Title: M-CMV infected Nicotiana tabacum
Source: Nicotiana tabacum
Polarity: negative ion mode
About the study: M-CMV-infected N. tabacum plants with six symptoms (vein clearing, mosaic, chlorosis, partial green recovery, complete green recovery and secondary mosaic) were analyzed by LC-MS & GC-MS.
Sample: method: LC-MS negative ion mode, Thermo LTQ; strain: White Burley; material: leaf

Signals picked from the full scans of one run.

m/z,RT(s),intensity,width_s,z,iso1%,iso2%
520.7,369,4.3e3,5,-,-,-
749.7,369,3.8e3,10,-,-,-
464.6,369,3.5e3,5,-,-,-
936.5,369,3.2e3,8,-,-,-
804.7,369,2.4e3,7,-,-,-
847.7,369,2.3e3,9,-,-,-
904.4,369,1.8e3,5,-,-,-
85.0,369,1.8e3,41,-,-,-
765.5,369,1.7e3,9,-,-,-
655.1,369,1.6e3,5,-,-,-
632.9,369,1.4e3,4,-,-,-
300.4,369,1.3e3,3,-,-,-
931.8,369,1.2e3,6,-,-,-
468.8,369,1.2e3,3,-,-,-
691.6,369,1.2e3,5,-,-,-
595.5,369,3.6e3,20,-,-,-
892.8,369,2.9e3,4,-,-,-
805.6,369,2.4e3,6,-,-,-
848.7,369,2.3e3,6,-,-,-
689.7,369,1.6e3,5,-,-,-
220.3,369,9.7e2,3,-,-,-
768.0,369,7.1e2,3,-,-,-
172.3,370,5.1e3,2,-,-,-
736.7,370,2.7e3,5,-,-,-
641.6,370,2.0e3,10,-,-,-
415.4,370,2.0e3,2,-,-,-
956.7,370,1.9e3,11,-,-,-
739.7,370,1.7e3,6,-,-,-
211.2,370,1.7e3,16,-,-,-
958.9,370,1.5e3,5,-,-,-
221.2,370,1.4e3,11,-,-,-
799.8,370,1.1e3,4,-,-,-
608.6,370,1.1e3,6,-,-,-
684.7,370,1.0e3,4,-,-,-
150.1,370,2.5e3,12,-,-,-
877.7,370,2.3e3,12,-,-,-
195.1,370,2.2e3,4,-,-,-
419.7,370,2.1e3,5,-,-,-
668.7,370,2.0e3,12,-,-,-
493.4,370,1.7e3,10,-,-,-
